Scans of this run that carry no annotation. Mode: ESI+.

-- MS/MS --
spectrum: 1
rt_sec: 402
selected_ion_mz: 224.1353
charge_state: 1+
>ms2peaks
58.067: 16
79.057: 26
91.057: 18
93.073: 77
113.967: 21
121.069: 25
141.963: 11
159.974: 13
165.060: 44
224.135: 100

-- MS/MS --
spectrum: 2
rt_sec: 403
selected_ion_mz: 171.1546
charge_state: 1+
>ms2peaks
55.056: 20
72.047: 100
83.088: 32
89.074: 80
100.115: 6
171.154: 93

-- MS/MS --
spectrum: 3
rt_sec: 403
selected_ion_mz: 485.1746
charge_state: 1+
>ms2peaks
107.052: 59
109.032: 32
165.023: 68
177.024: 80
195.035: 82
271.068: 20
285.084: 28
297.085: 41
379.129: 55
391.129: 100

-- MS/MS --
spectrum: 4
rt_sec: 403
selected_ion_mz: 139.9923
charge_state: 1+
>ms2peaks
57.937: 25
58.067: 29
70.067: 7
83.063: 7
116.975: 100

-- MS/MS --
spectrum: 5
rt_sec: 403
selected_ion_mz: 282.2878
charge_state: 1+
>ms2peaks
55.056: 13
56.051: 16
57.072: 7
67.056: 12
69.072: 11
81.072: 8
95.088: 7
252.276: 9
264.276: 9
282.288: 100

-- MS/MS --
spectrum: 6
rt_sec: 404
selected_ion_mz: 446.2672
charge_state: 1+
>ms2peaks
69.036: 6
85.031: 3
91.057: 3
107.089: 19
119.089: 100
135.084: 26
281.145: 4
415.222: 6

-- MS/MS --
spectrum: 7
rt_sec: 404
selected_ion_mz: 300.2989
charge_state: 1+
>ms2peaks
55.056: 10
56.051: 15
57.072: 6
67.056: 11
69.072: 10
81.072: 8
95.088: 7
252.276: 11
264.277: 8
282.288: 100

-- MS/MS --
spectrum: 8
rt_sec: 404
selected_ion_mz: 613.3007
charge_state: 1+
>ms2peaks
126.026: 76
145.105: 15
209.139: 23
227.150: 19
319.252: 20
337.262: 36
462.281: 100
480.292: 64
498.303: 50
516.314: 17

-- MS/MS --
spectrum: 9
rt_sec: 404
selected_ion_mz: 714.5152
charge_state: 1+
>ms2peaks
55.056: 8
56.051: 10
67.056: 6
81.072: 5
95.088: 6
119.089: 7
252.276: 10
264.276: 7
282.288: 100
300.299: 17

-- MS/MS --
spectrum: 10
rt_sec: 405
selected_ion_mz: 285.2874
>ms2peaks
55.056: 57
67.056: 57
69.072: 76
81.072: 93
83.088: 69
95.088: 100
97.104: 72
109.104: 60
111.120: 33
123.120: 25

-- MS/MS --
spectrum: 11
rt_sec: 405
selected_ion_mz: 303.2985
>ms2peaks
55.056: 47
67.056: 47
69.072: 76
81.072: 86
83.088: 58
95.088: 100
97.104: 59
109.104: 54
111.120: 33
123.121: 31

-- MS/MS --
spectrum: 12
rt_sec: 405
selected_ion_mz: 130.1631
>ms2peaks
57.072: 6
74.026: 6
74.099: 10
75.000: 2
78.001: 5
86.099: 2
87.007: 37
88.115: 47
113.967: 7
130.163: 100

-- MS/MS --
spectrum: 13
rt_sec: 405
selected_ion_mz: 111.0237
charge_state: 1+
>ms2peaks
57.937: 3
70.067: 14
83.063: 7
88.007: 100
89.005: 4
97.012: 46

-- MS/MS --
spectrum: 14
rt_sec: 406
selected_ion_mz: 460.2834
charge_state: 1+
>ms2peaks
69.036: 5
107.089: 12
119.089: 100
135.085: 19
415.224: 7

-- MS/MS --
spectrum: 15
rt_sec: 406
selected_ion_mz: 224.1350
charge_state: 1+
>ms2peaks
58.067: 14
79.057: 22
91.057: 17
93.073: 69
113.967: 21
121.069: 23
141.963: 11
159.974: 13
165.060: 38
224.135: 100

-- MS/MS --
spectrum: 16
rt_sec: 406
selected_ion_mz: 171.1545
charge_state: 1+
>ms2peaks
55.056: 20
58.031: 3
72.047: 100
83.088: 30
89.074: 91
100.115: 6
171.154: 98

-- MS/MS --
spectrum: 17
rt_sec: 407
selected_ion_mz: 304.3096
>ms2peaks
58.067: 26
69.072: 10
81.072: 11
83.088: 10
91.057: 88
95.088: 14
109.105: 9
113.063: 17
212.245: 23
304.309: 100

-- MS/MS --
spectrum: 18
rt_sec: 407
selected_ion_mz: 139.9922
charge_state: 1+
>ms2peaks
55.031: 5
57.937: 28
58.067: 19
70.067: 7
83.063: 10
98.964: 7
116.975: 100
139.992: 6

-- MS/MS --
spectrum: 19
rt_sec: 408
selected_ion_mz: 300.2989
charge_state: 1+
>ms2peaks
55.056: 11
56.051: 14
57.072: 6
67.056: 9
69.072: 10
81.072: 9
95.088: 8
252.276: 11
264.277: 6
282.287: 100

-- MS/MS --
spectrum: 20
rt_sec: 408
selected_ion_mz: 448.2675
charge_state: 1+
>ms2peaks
67.056: 42
79.057: 44
81.072: 32
91.057: 53
93.073: 28
105.073: 39
117.073: 26
119.089: 36
122.031: 64
133.069: 100

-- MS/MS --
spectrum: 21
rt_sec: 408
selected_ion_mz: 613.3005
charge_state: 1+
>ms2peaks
126.026: 71
199.154: 14
209.138: 22
227.149: 20
319.253: 20
337.263: 33
462.280: 100
480.293: 50
498.302: 36
516.314: 15

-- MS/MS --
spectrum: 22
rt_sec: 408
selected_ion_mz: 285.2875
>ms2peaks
55.056: 48
67.056: 59
69.072: 74
81.072: 89
83.088: 53
95.088: 100
97.104: 58
109.105: 54
111.120: 31
123.121: 26

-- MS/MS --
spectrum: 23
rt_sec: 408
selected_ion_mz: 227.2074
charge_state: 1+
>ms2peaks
69.072: 80
81.072: 37
95.088: 100
107.089: 34
109.104: 100
121.105: 48
135.121: 40
149.137: 38
151.153: 68
191.185: 68

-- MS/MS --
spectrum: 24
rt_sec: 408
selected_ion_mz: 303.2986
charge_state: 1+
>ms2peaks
55.056: 47
67.056: 62
69.072: 72
81.072: 79
83.088: 62
95.088: 100
97.104: 69
109.104: 68
111.120: 34
123.120: 44

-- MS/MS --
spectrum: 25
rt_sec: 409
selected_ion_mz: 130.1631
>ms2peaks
57.072: 10
74.026: 5
74.099: 11
78.001: 12
84.083: 3
86.099: 2
87.007: 36
88.115: 49
113.967: 7
130.163: 100

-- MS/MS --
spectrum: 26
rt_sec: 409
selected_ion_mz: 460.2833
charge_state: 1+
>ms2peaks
69.036: 5
91.057: 3
107.089: 12
119.089: 100
135.085: 19
281.146: 3
415.224: 9

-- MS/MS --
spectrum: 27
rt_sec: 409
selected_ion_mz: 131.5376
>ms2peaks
69.072: 5
79.001: 7
86.099: 100
88.007: 83
97.012: 35
115.968: 12
116.975: 4

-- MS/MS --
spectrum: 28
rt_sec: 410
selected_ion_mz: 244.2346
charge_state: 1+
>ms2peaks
69.072: 56
95.088: 81
107.089: 24
109.105: 59
121.105: 38
123.121: 28
135.121: 26
151.153: 49
191.185: 92
227.207: 100

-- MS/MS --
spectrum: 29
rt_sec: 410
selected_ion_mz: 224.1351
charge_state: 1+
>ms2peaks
58.067: 15
79.057: 26
91.057: 20
93.073: 70
113.967: 27
121.068: 25
141.963: 12
159.974: 16
165.060: 40
224.135: 100

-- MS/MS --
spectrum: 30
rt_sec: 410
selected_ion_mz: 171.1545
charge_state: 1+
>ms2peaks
55.056: 18
72.047: 98
83.088: 28
89.074: 89
100.115: 8
171.154: 100

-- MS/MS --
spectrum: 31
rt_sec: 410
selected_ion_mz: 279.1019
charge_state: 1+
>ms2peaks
57.072: 2
91.057: 2
108.048: 3
149.028: 37
173.057: 5
201.052: 30
219.064: 34
279.102: 100

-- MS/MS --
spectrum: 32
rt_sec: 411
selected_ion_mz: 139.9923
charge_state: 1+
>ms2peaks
57.937: 22
58.067: 25
70.067: 4
83.063: 7
89.093: 4
115.979: 4
116.976: 100

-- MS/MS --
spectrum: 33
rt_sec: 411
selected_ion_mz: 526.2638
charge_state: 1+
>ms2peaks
81.072: 21
88.042: 12
93.073: 8
95.089: 18
126.026: 11
151.080: 15
154.067: 16
169.091: 9
197.087: 100
341.314: 16

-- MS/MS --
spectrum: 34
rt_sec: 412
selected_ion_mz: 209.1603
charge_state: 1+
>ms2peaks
55.056: 2
57.072: 21
68.999: 2
69.072: 3
83.051: 2
83.088: 2
107.089: 2
125.100: 4
153.096: 10
209.160: 100

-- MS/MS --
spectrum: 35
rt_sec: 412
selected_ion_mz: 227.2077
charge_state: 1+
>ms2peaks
69.072: 83
95.088: 100
107.089: 37
109.105: 96
121.105: 45
123.121: 34
135.121: 37
149.137: 37
151.153: 68
191.185: 69

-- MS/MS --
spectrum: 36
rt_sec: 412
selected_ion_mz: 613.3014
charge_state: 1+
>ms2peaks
126.026: 84
208.070: 15
209.139: 26
227.150: 17
319.252: 15
337.262: 33
462.281: 100
480.293: 50
498.303: 45
516.316: 18

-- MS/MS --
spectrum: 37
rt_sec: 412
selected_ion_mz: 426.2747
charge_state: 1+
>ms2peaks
57.035: 9
57.072: 24
69.072: 4
71.088: 15
81.072: 6
85.104: 7
95.088: 9
285.251: 100

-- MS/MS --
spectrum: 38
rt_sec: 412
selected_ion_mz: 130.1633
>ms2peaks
57.072: 8
72.083: 7
74.026: 7
74.099: 10
78.001: 13
87.007: 41
88.115: 45
96.012: 3
113.967: 9
130.163: 100

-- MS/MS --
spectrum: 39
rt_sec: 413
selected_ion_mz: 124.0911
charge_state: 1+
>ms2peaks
81.047: 2
83.063: 22
96.047: 4
107.063: 5
112.043: 3
124.091: 100

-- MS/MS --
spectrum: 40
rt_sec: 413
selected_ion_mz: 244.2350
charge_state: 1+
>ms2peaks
69.072: 52
95.088: 62
109.105: 65
121.105: 30
123.121: 24
135.121: 29
149.137: 28
151.153: 47
191.185: 85
227.208: 100

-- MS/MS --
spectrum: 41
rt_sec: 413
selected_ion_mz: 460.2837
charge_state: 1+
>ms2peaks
69.036: 6
91.057: 4
107.089: 13
119.089: 100
129.059: 4
135.085: 22
165.096: 4
281.145: 3
415.227: 3

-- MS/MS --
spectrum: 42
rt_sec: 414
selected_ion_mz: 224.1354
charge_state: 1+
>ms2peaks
58.067: 14
79.057: 25
91.057: 18
93.073: 74
113.967: 25
121.069: 24
141.963: 15
159.974: 15
165.060: 38
224.135: 100

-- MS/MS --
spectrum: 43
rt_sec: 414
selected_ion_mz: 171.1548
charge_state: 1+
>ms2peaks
55.056: 21
72.047: 100
83.088: 28
89.074: 87
100.115: 3
133.010: 3
171.154: 90

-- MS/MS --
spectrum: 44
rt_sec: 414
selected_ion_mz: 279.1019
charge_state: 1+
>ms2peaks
50.033: 2
64.973: 2
89.978: 2
149.028: 42
173.057: 8
201.052: 25
219.064: 37
279.102: 100

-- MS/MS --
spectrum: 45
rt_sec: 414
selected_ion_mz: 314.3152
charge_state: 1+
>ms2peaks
55.056: 10
56.051: 19
67.056: 7
69.072: 12
81.072: 7
95.088: 9
266.294: 17
268.105: 19
278.291: 8
296.304: 100

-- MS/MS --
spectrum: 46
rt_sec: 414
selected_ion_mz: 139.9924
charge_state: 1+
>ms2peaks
57.937: 36
58.031: 12
58.067: 25
70.067: 7
83.063: 11
98.074: 64
99.058: 21
116.975: 100
122.075: 30

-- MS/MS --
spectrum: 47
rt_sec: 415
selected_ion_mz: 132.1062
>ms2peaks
69.072: 6
86.099: 100
88.007: 40
89.005: 23
97.013: 19
98.010: 11
115.967: 8
117.963: 4

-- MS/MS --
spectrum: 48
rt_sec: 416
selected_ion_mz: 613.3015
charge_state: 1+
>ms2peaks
126.026: 79
208.070: 17
209.138: 23
227.150: 18
319.251: 21
337.262: 41
462.281: 100
480.292: 63
498.302: 45
516.317: 17

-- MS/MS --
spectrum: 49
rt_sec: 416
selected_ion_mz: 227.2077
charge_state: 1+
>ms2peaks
69.072: 77
81.072: 37
95.088: 91
109.105: 100
119.979: 51
121.105: 50
123.120: 42
151.153: 66
191.186: 66
209.160: 41

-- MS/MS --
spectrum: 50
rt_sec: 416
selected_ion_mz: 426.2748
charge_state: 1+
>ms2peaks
55.056: 5
57.035: 9
57.072: 20
62.062: 11
69.072: 9
71.088: 16
81.073: 7
85.104: 11
95.089: 9
285.251: 100

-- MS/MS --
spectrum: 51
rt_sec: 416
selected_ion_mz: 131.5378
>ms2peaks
69.072: 5
79.001: 5
86.099: 100
88.007: 76
97.012: 26
115.968: 12

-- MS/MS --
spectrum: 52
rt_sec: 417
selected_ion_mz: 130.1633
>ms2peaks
57.072: 7
74.026: 6
74.099: 10
78.001: 11
84.083: 3
87.007: 49
88.115: 45
96.012: 3
113.967: 7
130.163: 100

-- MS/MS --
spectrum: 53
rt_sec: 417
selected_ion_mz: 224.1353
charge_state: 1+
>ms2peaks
58.067: 12
79.057: 23
91.057: 18
93.073: 60
113.967: 28
121.069: 23
141.963: 16
159.974: 19
165.060: 37
224.135: 100

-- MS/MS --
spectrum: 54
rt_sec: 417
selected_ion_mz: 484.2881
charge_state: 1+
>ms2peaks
69.072: 5
95.088: 9
123.084: 7
126.026: 38
151.080: 100
175.117: 12
191.112: 23
205.129: 5
346.215: 6
359.270: 11

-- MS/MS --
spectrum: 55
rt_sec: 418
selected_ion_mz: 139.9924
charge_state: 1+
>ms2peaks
57.937: 27
58.067: 33
69.072: 7
70.067: 5
83.063: 10
98.959: 5
98.965: 6
116.975: 100

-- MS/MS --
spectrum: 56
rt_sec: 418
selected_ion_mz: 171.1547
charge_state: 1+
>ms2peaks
55.056: 25
72.047: 100
83.088: 32
89.074: 90
171.154: 100

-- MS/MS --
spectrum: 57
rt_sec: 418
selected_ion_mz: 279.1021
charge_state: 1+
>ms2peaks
121.032: 3
125.952: 2
149.028: 45
173.056: 7
183.884: 2
201.052: 32
219.064: 44
251.244: 2
279.102: 100

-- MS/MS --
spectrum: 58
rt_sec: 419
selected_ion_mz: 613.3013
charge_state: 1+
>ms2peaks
126.026: 62
199.155: 13
209.138: 17
227.150: 15
319.252: 14
337.263: 35
462.281: 100
480.292: 49
498.303: 41
516.314: 19

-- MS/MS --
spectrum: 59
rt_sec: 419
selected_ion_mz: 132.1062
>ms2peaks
69.072: 7
79.999: 4
86.099: 100
88.007: 66
89.005: 35
97.013: 31
98.010: 16
115.968: 12
116.976: 4
117.963: 7

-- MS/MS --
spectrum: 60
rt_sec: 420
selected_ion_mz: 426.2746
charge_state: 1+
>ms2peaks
57.072: 23
62.062: 26
71.088: 15
81.072: 7
85.104: 8
95.088: 9
254.256: 9
285.251: 100
365.220: 6
408.263: 7

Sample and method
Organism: Mus musculus
Instrument: Q Exactive
Study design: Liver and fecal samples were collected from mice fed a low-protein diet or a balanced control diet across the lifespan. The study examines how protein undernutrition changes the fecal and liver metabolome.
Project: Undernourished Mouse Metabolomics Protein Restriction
